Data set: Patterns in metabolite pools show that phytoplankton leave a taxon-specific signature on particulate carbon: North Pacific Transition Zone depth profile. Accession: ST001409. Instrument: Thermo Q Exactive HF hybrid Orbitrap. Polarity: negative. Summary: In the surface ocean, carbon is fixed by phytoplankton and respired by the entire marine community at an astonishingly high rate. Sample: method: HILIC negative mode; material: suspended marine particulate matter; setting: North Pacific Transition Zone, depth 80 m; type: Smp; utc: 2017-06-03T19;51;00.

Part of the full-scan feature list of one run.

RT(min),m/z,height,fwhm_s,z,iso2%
17.82,184.007,1.0e5,14,-,-
17.83,118.926,1.0e5,7,-,-
17.83,74.024,1.0e5,6,-,-
17.85,136.051,4.1e5,4,-,-
17.85,92.024,3.6e5,5,-,-
17.85,148.051,3.5e5,4,-,-
17.85,133.051,2.5e5,12,-,-
17.85,157.051,2.1e5,6,-,-
17.85,110.035,1.9e5,16,-,-
17.85,175.062,1.9e5,12,-,-
17.86,60.948,3.2e5,34,-,-
17.88,97.958,1.4e5,8,-,-
17.88,171.139,7.1e4,8,-,-
17.89,61.027,3.5e5,17,-,-
17.91,65.013,3.4e5,13,-,-
17.92,164.934,1.0e5,5,-,-
17.94,148.051,3.1e5,5,-,-
17.94,82.040,2.8e5,13,-,-
17.94,66.009,2.7e5,7,-,-
17.94,108.019,2.1e5,7,-,-
17.94,125.035,1.4e5,10,-,-
17.97,226.054,1.4e5,12,-,-
17.99,112.936,9.5e4,11,-,-
18.00,112.998,8.8e4,11,-,-
18.06,131.035,3.6e5,6,-,-
18.06,124.051,1.8e5,6,-,-
18.06,60.974,1.4e5,18,-,-
18.08,61.036,3.0e5,30,-,-
18.08,196.928,1.4e5,7,-,-
18.08,100.039,1.3e5,12,-,-
18.09,118.903,1.3e5,10,-,-
18.11,171.067,2.4e5,10,-,-
18.11,133.051,2.2e5,8,-,-
18.11,99.019,1.5e5,5,-,-
18.12,61.027,3.2e5,16,-,-
18.12,227.523,2.1e5,36,-,-
18.12,60.978,2.1e5,28,-,-
18.14,61.009,2.1e5,15,-,-
18.14,97.958,1.5e5,20,-,-
18.14,83.993,1.2e5,7,-,-
18.14,152.917,1.1e5,12,-,-
18.15,87.019,9.8e4,11,-,-
18.17,116.934,4.2e5,80,-,-
18.17,112.985,1.7e5,40,-,-
18.17,116.906,1.3e5,27,-,-
18.18,97.972,9.2e4,12,-,-
18.21,104.985,1.6e5,50,-,-
18.23,158.008,9.3e4,6,-,-
18.24,134.035,4.1e5,6,-,-
18.24,107.024,4.1e5,6,-,-
18.24,131.036,4.0e5,5,-,-
18.24,110.035,3.5e5,5,-,-
18.24,150.067,3.5e5,5,-,-
18.24,86.024,3.3e5,14,-,-
18.24,124.051,3.1e5,9,-,-
18.24,125.035,3.0e5,5,-,-
18.24,98.024,3.0e5,18,-,-
18.24,108.019,2.8e5,11,-,-
18.24,97.040,2.6e5,9,-,-
18.24,159.067,2.5e5,23,-,-
18.24,99.019,2.2e5,9,-,-
18.24,147.067,2.1e5,5,-,-
18.24,74.024,2.0e5,20,-,-
18.24,138.066,1.8e5,14,-,-
18.24,96.008,1.6e5,5,-,-
18.24,171.139,1.2e5,8,-,-
18.26,61.009,1.6e5,25,-,-
18.29,60.975,1.9e5,14,-,-
18.29,112.998,9.5e4,7,-,-
18.29,193.973,9.0e4,5,-,-
18.30,61.002,3.9e5,18,-,-
18.32,150.950,1.8e5,29,-,-
18.33,105.045,4.0e5,5,-,-
18.33,121.051,3.9e5,4,-,-
18.33,95.024,3.2e5,22,-,-
18.33,130.040,3.2e5,12,-,-
18.33,81.045,3.0e5,12,-,-
18.33,123.055,2.9e5,13,-,-
18.33,175.062,2.8e5,6,-,-
18.33,189.078,1.6e5,24,-,-
18.36,212.835,2.5e5,14,-,-
18.36,88.003,1.6e5,62,-,-
18.36,132.867,1.1e5,11,-,-
18.39,346.873,3.6e5,59,-,-
18.44,135.982,1.9e5,28,-,-
18.45,134.035,3.7e5,6,-,-
18.47,216.831,9.9e4,6,-,-
18.48,348.870,2.6e5,74,-,-
18.48,112.998,9.9e4,10,-,-
18.50,61.027,2.9e5,14,-,-
18.50,93.960,8.3e4,7,-,-
18.53,158.008,9.7e4,14,-,-
18.54,60.957,3.6e5,21,-,-
18.56,65.013,2.4e5,8,-,-
18.56,99.019,1.0e5,11,-,-
18.59,116.906,1.4e5,75,-,-
18.62,129.055,1.7e5,26,-,-
18.62,85.028,9.7e4,5,-,-
18.63,226.054,1.1e5,8,-,-
18.65,117.018,1.5e5,79,-,-
